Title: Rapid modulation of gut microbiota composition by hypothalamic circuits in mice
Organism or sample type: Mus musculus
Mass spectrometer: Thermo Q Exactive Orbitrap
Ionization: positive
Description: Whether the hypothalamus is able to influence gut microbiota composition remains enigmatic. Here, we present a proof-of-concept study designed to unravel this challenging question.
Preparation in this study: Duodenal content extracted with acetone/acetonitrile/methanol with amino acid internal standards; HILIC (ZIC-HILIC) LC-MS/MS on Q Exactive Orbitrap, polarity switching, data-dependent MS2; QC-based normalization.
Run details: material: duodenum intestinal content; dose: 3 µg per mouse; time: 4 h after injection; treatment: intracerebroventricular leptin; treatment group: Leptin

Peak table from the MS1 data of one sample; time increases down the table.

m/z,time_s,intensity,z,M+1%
120.0654,180,2.9e5,-,-
215.1026,180,2.8e5,-,-
569.3645,180,2.4e5,-,-
360.2125,180,2.0e5,-,-
362.1736,180,1.1e5,-,-
445.2449,180,8.5e4,-,-
126.0661,180,6.9e4,-,-
152.0584,180,6.3e4,-,-
504.2791,180,6.0e4,-,-
170.1173,183,8.9e5,-,-
286.1758,183,6.3e5,-,-
112.0757,183,6.6e4,-,-
84.0807,187,1.6e6,-,-
91.0513,187,1.2e6,-,-
91.0505,187,3.3e5,-,-
67.0418,187,3.0e5,-,-
156.1382,187,1.7e5,-,-
162.1273,187,1.2e5,-,-
330.2996,187,9.6e4,-,-
429.2337,187,8.1e4,-,-
148.0967,187,6.9e4,-,-
377.3239,187,6.6e4,-,-
80.0369,187,5.5e4,-,-
76.0736,190,1.8e6,-,-
290.2842,190,9.7e5,-,-
102.0913,190,9.0e5,-,-
318.1655,190,1.4e5,-,-
157.0969,190,1.1e5,-,-
131.0814,190,9.7e4,-,-
109.0716,190,8.5e4,-,-
514.2829,193,1.6e6,1,25
375.1869,193,1.3e6,-,-
496.2719,193,1.1e6,1,28
496.3093,193,1.0e6,1,31
502.2692,193,3.6e5,-,-
288.1546,193,1.9e5,-,-
423.2596,193,1.8e5,-,-
180.0879,193,1.2e5,-,-
303.1698,196,8.9e5,-,-
61.0269,196,7.6e5,-,-
61.0427,196,6.4e5,-,-
304.1499,196,3.6e5,-,-
287.1420,196,1.7e5,-,-
514.2323,196,8.5e4,-,-
103.0695,200,1.5e6,-,-
61.0421,200,8.8e5,-,-
61.0370,200,4.9e5,-,-
103.0632,200,4.3e5,-,-
527.3688,200,2.5e5,-,-
560.3358,200,2.0e5,-,-
152.0706,200,1.7e5,-,-
463.2213,200,8.5e4,-,-
252.1591,200,8.3e4,-,-
118.0862,203,1.7e6,-,-
61.0523,203,5.5e5,-,-
382.2947,203,2.5e5,-,-
384.3106,203,1.6e5,-,-
207.0571,203,1.3e5,-,-
118.0684,206,1.8e6,-,-
357.2127,206,1.4e6,1,16
224.0835,206,1.3e6,-,-
320.1271,206,1.1e6,-,-
515.3144,206,1.1e6,1,34
397.2441,206,7.8e5,1,20
698.3534,206,6.8e5,1,33
714.5063,206,4.3e5,1,51
742.5371,206,3.5e5,1,37
210.1487,206,2.8e5,-,-
168.0654,206,2.6e5,-,-
396.3104,206,2.4e5,-,-
403.2183,206,2.1e5,-,-
256.2996,206,1.7e5,-,-
480.2775,206,1.7e5,-,-
428.3516,206,1.6e5,-,-
401.2025,206,1.6e5,-,-
171.1207,206,1.6e5,-,-
81.0422,206,1.1e5,-,-
645.3272,206,1.1e5,-,-
294.2271,206,7.1e4,-,-
75.0998,206,5.6e4,-,-
155.1178,206,5.4e4,-,-
550.3401,206,5.3e4,-,-
151.0965,206,5.1e4,-,-
190.0896,206,4.6e4,-,-
153.0658,206,4.6e4,-,-
90.0549,209,1.3e6,-,-
368.3519,209,9.9e5,1,28
283.1033,209,8.5e5,-,-
240.0356,209,8.0e5,-,-
370.3676,209,5.9e5,-,-
72.0808,209,5.7e5,-,-
190.0709,209,5.3e5,-,-
83.0577,209,5.0e5,-,-
486.2331,209,4.5e5,-,-
79.0291,209,4.3e5,-,-
104.0528,209,3.8e5,-,-
498.2909,209,3.5e5,1,31
220.1000,209,3.2e5,-,-
364.1862,209,2.7e5,-,-
217.1181,209,2.0e5,-,-
